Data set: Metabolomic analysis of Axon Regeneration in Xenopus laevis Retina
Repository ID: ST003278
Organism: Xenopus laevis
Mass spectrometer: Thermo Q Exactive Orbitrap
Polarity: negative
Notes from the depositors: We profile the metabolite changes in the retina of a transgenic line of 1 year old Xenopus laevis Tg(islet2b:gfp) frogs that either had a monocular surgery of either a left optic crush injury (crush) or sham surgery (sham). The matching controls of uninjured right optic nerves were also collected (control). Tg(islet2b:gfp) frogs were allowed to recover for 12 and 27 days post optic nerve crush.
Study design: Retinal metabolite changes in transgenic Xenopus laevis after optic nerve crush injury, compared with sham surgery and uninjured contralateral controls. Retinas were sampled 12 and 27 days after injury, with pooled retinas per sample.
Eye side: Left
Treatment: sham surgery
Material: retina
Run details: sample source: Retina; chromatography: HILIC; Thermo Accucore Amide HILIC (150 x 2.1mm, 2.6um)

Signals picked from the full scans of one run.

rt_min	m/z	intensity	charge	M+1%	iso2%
6.08	188.9327	4.8e4	-	-	-
6.08	225.7956	4.2e4	-	-	-
6.08	326.8304	3.7e4	-	-	-
6.08	128.8771	3.5e4	-	-	-
6.08	127.8964	2.6e4	-	-	-
6.08	168.8749	2.5e4	-	-	-
6.08	335.8625	2.3e4	-	-	-
6.08	316.8015	2.1e4	-	-	-
6.08	184.8861	1.6e4	-	-	-
6.08	350.8749	1.3e4	-	-	-
6.08	232.7638	1.3e4	-	-	-
6.08	328.8273	1.3e4	-	-	-
6.08	194.9149	1.3e4	-	-	-
6.08	318.7985	1.2e4	-	-	-
6.08	197.8895	1.2e4	-	-	-
6.08	230.7663	1.2e4	-	-	-
6.08	234.7616	1.1e4	-	-	-
6.08	227.7936	1.0e4	-	-	-
6.08	334.8641	1.0e4	-	-	-
6.08	186.8831	9.7e3	-	-	-
6.08	308.7698	8.8e3	-	-	-
6.10	142.8957	1.7e4	-	-	-
6.13	82.9707	4.9e4	-	-	-
6.13	177.8649	2.3e4	-	-	-
6.15	179.8618	1.0e4	-	-	-
6.15	167.8358	8.6e3	-	-	-
6.17	178.9767	1.8e4	-	-	-
6.17	148.9517	9.1e3	-	-	-
6.19	344.9793	9.9e3	-	-	-
6.20	80.9736	2.9e5	-	-	-
6.20	189.8572	1.4e4	-	-	-
6.20	144.8940	8.4e3	-	-	-
6.22	172.8674	3.1e5	1	2	15
6.22	138.8593	2.5e5	-	-	-
6.22	180.8992	2.1e5	1	1	38
6.22	92.0059	1.8e5	-	-	-
6.22	158.8461	1.8e5	-	-	-
6.22	82.9529	1.6e5	-	-	-
6.22	146.9378	1.3e5	-	-	-
6.22	258.9163	1.3e5	-	-	-
6.22	82.9707	1.2e5	-	-	-
6.22	189.9312	1.0e5	-	-	-
6.22	123.9011	9.8e4	-	-	-
6.22	187.8606	8.9e4	-	-	-
6.22	105.0182	7.2e4	-	-	-
6.22	126.8801	7.1e4	-	-	-
6.22	204.9438	6.7e4	-	-	-
6.22	84.9500	5.9e4	-	-	-
6.22	180.9725	5.0e4	-	-	-
6.22	188.9327	4.5e4	-	-	-
6.22	125.8993	4.4e4	1	9	30
6.22	248.8873	4.3e4	-	-	-
6.22	128.8772	4.3e4	-	-	-
6.22	102.9557	4.2e4	-	-	-
6.22	215.8684	3.8e4	-	-	-
6.22	125.8982	3.4e4	1	12	38
6.22	168.8749	3.2e4	-	-	-
6.22	200.1190	3.1e4	-	-	-
6.22	197.8077	3.0e4	-	-	-
6.22	232.7640	2.7e4	-	-	-
6.22	174.9554	2.7e4	-	-	-
6.22	257.8196	2.6e4	-	-	-
6.22	128.9587	2.6e4	-	-	-
6.22	179.9023	2.6e4	-	-	-
6.22	225.7957	2.5e4	-	-	-
6.22	326.9039	2.4e4	-	-	-
6.22	142.8958	2.3e4	-	-	-
6.22	255.8225	2.2e4	-	-	-
6.22	135.9701	2.2e4	-	-	-
6.22	184.8861	2.1e4	-	-	-
6.22	230.7664	2.1e4	-	-	-
6.22	195.8105	2.1e4	-	-	-
6.22	178.8150	2.0e4	-	-	-
6.22	217.8655	2.0e4	-	-	-
6.22	173.0845	1.9e4	-	-	-
6.22	171.8706	1.8e4	-	-	-
6.22	199.8047	1.7e4	-	-	-
6.22	178.9038	1.7e4	-	-	-
6.22	234.7617	1.7e4	-	-	-
6.22	257.9193	1.5e4	-	-	-
6.22	335.8626	1.5e4	-	-	-
6.22	191.9286	1.5e4	-	-	-
6.22	145.9409	1.4e4	-	-	-
6.22	250.8845	1.3e4	-	-	-
6.22	194.9239	1.3e4	-	-	-
6.22	316.8015	1.2e4	-	-	-
6.22	176.8168	1.2e4	-	-	-
6.22	265.8513	1.2e4	-	-	-
6.22	181.8994	1.1e4	-	-	-
6.22	194.9149	1.1e4	-	-	-
6.22	307.9611	1.1e4	-	-	-
6.22	172.0910	1.0e4	-	-	-
6.22	159.8686	1.0e4	-	-	-
6.22	259.8166	1.0e4	-	-	-
6.22	168.8357	1.0e4	-	-	-
6.22	272.9321	1.0e4	-	-	-
6.22	316.8750	9.6e3	-	-	-
6.22	96.9590	9.3e3	-	-	-
6.22	157.8624	9.3e3	-	-	-
6.22	169.8734	9.2e3	-	-	-
